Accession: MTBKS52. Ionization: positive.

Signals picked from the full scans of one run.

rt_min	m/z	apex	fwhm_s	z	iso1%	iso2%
16.04	558.471	2.4e1	12	-	-	-
16.05	901.479	7.0e1	3	-	-	-
16.05	662.617	5.1e1	9	-	-	-
16.05	638.599	5.1e1	5	-	-	-
16.05	630.554	4.4e1	4	-	-	-
16.05	534.470	3.8e1	5	-	-	-
16.05	586.500	3.4e1	6	-	-	-
16.05	549.478	2.4e1	3	-	-	-
16.05	226.944	1.9e1	5	-	-	-
16.05	683.582	1.9e1	6	-	-	-
16.06	622.584	7.5e1	15	-	-	-
16.06	144.986	6.5e1	57	-	-	-
16.06	937.511	2.6e1	4	-	-	-
16.06	273.165	2.6e1	4	-	-	-
16.06	506.435	2.2e1	9	-	-	-
16.06	110.026	2.0e1	8	-	-	-
16.06	497.458	1.7e1	9	-	-	-
16.07	634.583	7.0e1	33	-	-	-
16.07	650.613	6.3e1	15	-	-	-
16.07	632.576	5.7e1	4	-	-	-
16.07	536.490	5.5e1	4	-	-	-
16.07	674.610	4.6e1	4	1	62	-
16.07	688.618	3.3e1	11	-	-	-
16.07	338.329	3.2e1	6	-	-	-
16.07	672.592	2.8e1	2	-	-	-
16.07	485.305	2.2e1	3	-	-	-
16.07	100.015	1.8e1	5	-	-	-
16.08	568.543	7.6e1	18	-	-	-
16.08	141.964	5.7e1	3	-	-	-
16.08	684.607	2.4e1	3	-	-	-
16.08	442.285	1.8e1	6	-	-	-
16.08	566.525	8.0e1	5	-	-	-
16.08	634.596	6.6e1	8	-	-	-
16.08	550.495	6.4e1	17	-	-	-
16.08	628.540	3.5e1	5	-	-	-
16.08	617.534	3.3e1	4	-	-	-
16.08	498.485	2.9e1	3	-	-	-
16.08	615.512	2.3e1	4	-	-	-
16.08	687.593	1.4e1	6	-	-	-
16.09	608.578	8.0e1	8	-	-	-
16.09	581.533	4.3e1	4	-	-	-
16.09	577.501	4.1e1	3	-	-	-
16.09	658.594	3.3e1	8	-	-	-
16.09	158.966	2.7e1	15	-	-	-
16.09	525.499	2.6e1	9	-	-	-
16.09	229.139	2.5e1	4	-	-	-
16.09	547.471	2.4e1	7	-	-	-
16.09	243.884	2.3e1	4	-	-	-
16.10	646.590	5.6e1	4	-	-	-
16.10	605.538	4.1e1	9	-	-	-
16.10	546.477	2.6e1	5	-	-	-
16.10	470.437	1.5e1	9	-	-	-
16.10	257.126	1.4e1	3	-	-	-
16.11	690.637	3.9e1	8	-	-	-
16.11	535.462	2.7e1	5	-	-	-
16.11	223.992	2.6e1	5	-	-	-
16.11	513.496	2.2e1	5	-	-	-
16.11	572.496	2.1e1	3	-	-	-
16.11	509.448	1.7e1	5	-	-	-
16.12	630.557	4.7e1	11	-	-	-
16.12	534.464	4.4e1	5	-	-	-
16.12	680.630	3.4e1	4	-	-	-
16.12	698.617	2.6e1	5	-	-	-
16.12	705.664	1.8e1	4	-	-	-
16.13	648.601	6.2e1	14	-	-	-
16.13	569.547	3.4e1	9	-	-	-
16.13	575.502	2.2e1	5	-	-	-
16.13	562.496	6.8e1	36	1	52	-
16.13	582.561	5.9e1	6	-	-	-
16.13	638.613	5.2e1	3	-	-	-
16.13	301.132	1.5e1	3	-	-	-
16.14	552.515	7.8e1	10	-	-	-
16.14	616.536	6.4e1	9	-	-	-
16.14	538.499	6.3e1	26	1	49	-
16.14	646.580	5.1e1	2	1	60	-
16.14	672.591	3.5e1	3	-	-	-
16.14	520.458	3.1e1	7	-	-	-
16.14	555.530	3.0e1	6	-	-	-
16.14	529.336	1.4e1	6	-	-	-
16.15	650.621	4.6e1	4	-	-	-
16.15	652.623	4.5e1	9	-	-	-
16.15	560.488	3.7e1	4	-	-	-
16.15	678.643	2.9e1	4	-	-	-
16.15	700.639	2.7e1	5	-	-	-
16.15	631.561	2.6e1	6	-	-	-
16.15	659.597	2.5e1	4	-	-	-
16.15	709.416	2.3e1	4	-	-	-
16.15	694.669	2.0e1	3	-	-	-
16.16	413.259	3.9e1	3	-	-	-
16.16	146.983	3.7e1	19	-	-	-
16.16	482.449	2.3e1	4	-	-	-
16.17	582.553	7.1e1	24	-	-	-
16.17	588.506	5.7e1	26	-	-	-
16.17	103.963	1.8e1	16	-	-	-
16.17	705.647	1.7e1	4	-	-	-
16.17	506.431	1.5e1	3	-	-	-
16.18	596.571	6.1e1	27	-	-	-
16.18	250.172	5.6e1	3	-	-	-
16.18	662.605	5.5e1	4	-	-	-
16.18	184.988	4.6e1	4	-	-	-
